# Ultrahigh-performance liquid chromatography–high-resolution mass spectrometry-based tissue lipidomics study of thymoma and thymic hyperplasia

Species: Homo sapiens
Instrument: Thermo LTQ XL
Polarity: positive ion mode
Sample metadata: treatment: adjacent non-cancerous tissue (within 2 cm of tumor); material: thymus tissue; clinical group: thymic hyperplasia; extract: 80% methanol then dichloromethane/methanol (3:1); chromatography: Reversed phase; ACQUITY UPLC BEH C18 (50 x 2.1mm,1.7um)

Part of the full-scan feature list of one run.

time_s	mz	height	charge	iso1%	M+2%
110	312.326	4.8e4	1	11	-
110	505.388	1.3e4	2	48	-
112	483.376	9.2e3	2	57	-
113	479.372	1.6e4	1	27	-
113	355.368	1.1e4	1	23	-
113	948.717	9.8e3	1	57	-
114	524.430	1.2e4	1	27	-
114	198.309	6.6e3	-	-	-
116	407.385	1.2e4	1	16	-
116	904.691	1.0e4	1	50	-
116	368.424	8.0e3	1	18	-
117	238.144	2.4e4	-	-	-
118	434.305	4.2e4	1	16	-
121	518.375	2.4e4	1	29	-
121	259.966	7.5e3	-	-	-
122	860.664	1.1e4	1	48	-
122	490.343	9.3e3	1	31	-
122	134.987	9.2e3	-	-	-
123	151.035	2.1e4	-	-	-
123	431.178	6.3e3	1	40	-
124	538.143	8.0e3	1	39	23
125	816.639	1.1e4	1	44	-
126	600.411	6.7e3	1	25	-
127	583.384	1.2e4	1	30	-
127	109.076	8.2e3	-	-	-
129	542.431	3.8e4	1	23	4
129	772.612	1.2e4	1	36	-
132	130.159	3.0e4	-	-	-
133	144.102	7.1e3	-	-	-
135	435.346	1.2e4	-	-	-
135	728.587	1.1e4	1	30	-
135	184.073	9.9e3	-	-	-
135	480.403	6.5e3	1	30	-
136	187.126	1.5e4	-	-	-
137	198.307	6.4e3	-	-	-
138	384.356	6.4e3	-	-	-
139	684.560	9.0e3	1	39	-
143	410.318	4.3e4	1	26	-
144	125.986	4.9e4	-	-	-
144	223.149	1.2e4	-	-	-
144	429.395	7.9e3	-	-	-
145	640.534	8.1e3	1	44	-
145	198.307	6.6e3	-	-	-
146	516.424	9.1e3	1	36	-
147	250.956	6.6e4	-	-	-
147	273.254	9.4e3	-	-	-
149	457.435	1.3e4	-	-	-
150	774.562	9.1e3	1	43	-
151	352.357	9.6e3	1	20	-
153	596.508	9.5e3	1	46	-
153	384.336	7.4e3	-	-	-
155	205.075	9.0e3	-	-	-
157	340.321	9.9e3	1	21	-
157	231.971	7.6e3	-	-	-
158	355.368	7.2e4	1	13	-
158	649.660	5.1e4	1	35	5
158	312.326	1.8e4	1	15	-
158	360.323	7.7e3	1	22	-
159	514.367	1.0e4	1	23	-
159	422.294	8.1e3	1	27	-
159	552.482	7.0e3	1	33	-
160	383.400	3.5e4	1	20	-
160	338.332	8.6e3	1	26	-
161	484.471	1.9e4	1	20	-
161	100.112	1.2e4	-	-	-
162	407.351	1.1e4	1	20	-
162	102.126	7.1e3	-	-	-
163	198.310	8.0e3	-	-	-
166	474.393	6.6e3	-	-	-
167	508.455	6.2e3	1	30	-
171	171.992	9.7e3	-	-	-
172	642.435	1.5e4	1	36	-
173	115.123	4.0e4	-	-	-
174	670.466	1.4e4	1	41	17
174	195.123	6.8e3	-	-	-
177	384.358	8.5e3	1	24	-
178	125.986	4.6e4	-	-	-
179	125.107	3.0e4	-	-	-
179	698.497	6.7e3	1	28	-
180	354.373	1.8e4	1	19	-
181	445.366	6.7e3	-	-	-
182	340.357	3.3e4	1	13	-
182	384.336	9.0e3	1	26	-
183	488.394	5.0e4	1	18	-
183	384.337	9.4e3	1	25	-
185	415.357	5.3e4	1	15	-
185	433.367	1.9e4	-	-	-
186	434.374	2.4e4	1	22	-
192	570.441	9.7e3	-	-	-
193	462.393	3.0e4	1	19	-
194	417.336	1.3e4	1	22	-
196	508.434	1.0e4	1	26	-
196	168.123	6.3e3	-	-	-
201	116.107	8.0e3	-	-	-
204	198.309	6.5e3	-	-	-
205	120.044	7.8e3	-	-	-
208	104.070	8.0e3	-	-	-
210	429.393	6.9e3	-	-	-
211	384.335	8.4e3	1	29	-
217	198.309	6.6e3	-	-	-
